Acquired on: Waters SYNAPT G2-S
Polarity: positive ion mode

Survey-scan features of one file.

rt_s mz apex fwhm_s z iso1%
674 333.152 5.3e2 198 - -
674 293.173 4.8e2 129 - -
674 270.978 4.8e2 149 - -
674 178.134 3.9e2 17 - -
674 307.188 3.9e2 45 - -
674 114.092 3.9e2 60 - -
674 164.106 3.8e2 33 - -
674 373.216 3.6e2 52 - -
674 308.209 3.1e2 76 - -
674 668.615 2.8e2 36 - -
674 153.066 2.7e2 45 - -
678 332.331 1.3e3 190 - -
678 331.210 9.6e2 181 - -
678 139.087 5.1e2 129 - -
678 180.114 4.8e2 194 - -
678 150.978 4.7e2 210 - -
678 177.114 4.6e2 226 - -
678 803.648 4.0e2 98 - -
678 377.211 3.2e2 141 - -
678 275.165 3.2e2 28 - -
678 776.799 3.0e2 70 - -
678 789.597 2.7e2 48 - -
682 611.423 2.3e3 15 - -
682 367.151 8.2e2 36 - -
682 302.079 4.9e2 133 - -
682 318.124 4.4e2 239 - -
682 489.195 4.2e2 40 - -
682 320.866 3.6e2 60 - -
682 677.471 3.0e2 20 - -
682 329.203 3.0e2 25 - -
682 231.145 2.9e2 36 - -
686 109.077 8.7e2 226 - -
686 608.947 7.0e2 25 2 119
686 469.386 6.6e2 32 - -
686 452.834 5.5e2 109 - -
686 832.687 5.3e2 36 - -
686 771.609 5.3e2 36 - -
686 268.849 3.7e2 56 - -
686 273.132 3.3e2 35 - -
686 396.873 2.6e2 61 - -
689 367.155 1.3e3 20 - -
689 733.541 8.3e2 32 1 48
689 383.124 6.6e2 15 - -
689 471.289 5.0e2 32 - -
689 788.587 4.4e2 88 - -
689 455.316 3.5e2 32 - -
689 317.138 3.1e2 65 - -
689 175.123 3.1e2 96 - -
694 243.121 1.3e3 238 - -
694 802.794 6.2e2 65 - -
694 677.439 4.5e2 25 - -
694 151.087 3.9e2 129 - -
694 789.630 3.8e2 68 - -
694 336.130 3.4e2 33 - -
694 199.095 3.4e2 48 - -
694 220.114 3.3e2 49 - -
694 138.092 2.9e2 25 - -
694 521.382 2.8e2 36 - -
694 258.140 2.4e2 45 - -
694 141.985 2.4e2 32 - -
697 718.835 1.1e3 97 - -
697 201.111 6.0e2 76 - -
697 734.801 5.3e2 23 - -
697 530.843 5.0e2 61 - -
697 229.106 4.9e2 133 - -
697 438.855 4.4e2 53 - -
697 151.098 4.3e2 113 - -
702 317.121 2.3e3 246 - -
702 640.443 1.4e3 16 - -
702 637.963 1.1e3 16 - -
702 166.098 8.7e2 218 - -
702 347.132 4.7e2 129 - -
702 165.103 4.6e2 189 - -
702 262.180 4.4e2 96 - -
702 149.108 4.4e2 221 - -
702 350.267 3.4e2 60 - -
702 177.140 3.3e2 33 - -
702 745.589 3.2e2 45 - -
702 152.082 2.8e2 56 - -
702 262.114 2.7e2 48 - -
702 264.844 2.4e2 33 - -
706 375.214 1.7e3 223 - -
706 377.121 7.3e2 113 - -
706 449.200 6.3e2 125 - -
706 255.121 6.2e2 230 - -
706 285.131 6.1e2 243 - -
706 441.108 4.9e2 73 - -
706 181.110 3.2e2 48 - -
706 228.234 2.8e2 36 - -
710 761.576 5.7e2 36 - -
710 385.291 5.6e2 56 - -
710 430.389 5.2e2 105 - -
710 844.784 3.9e2 40 - -
710 808.741 3.5e2 40 - -
710 179.129 3.4e2 25 - -
710 118.067 3.1e2 33 - -
710 747.576 2.9e2 23 - -
710 312.363 2.6e2 28 - -
710 214.253 2.5e2 41 - -
710 173.108 1.8e2 40 - -
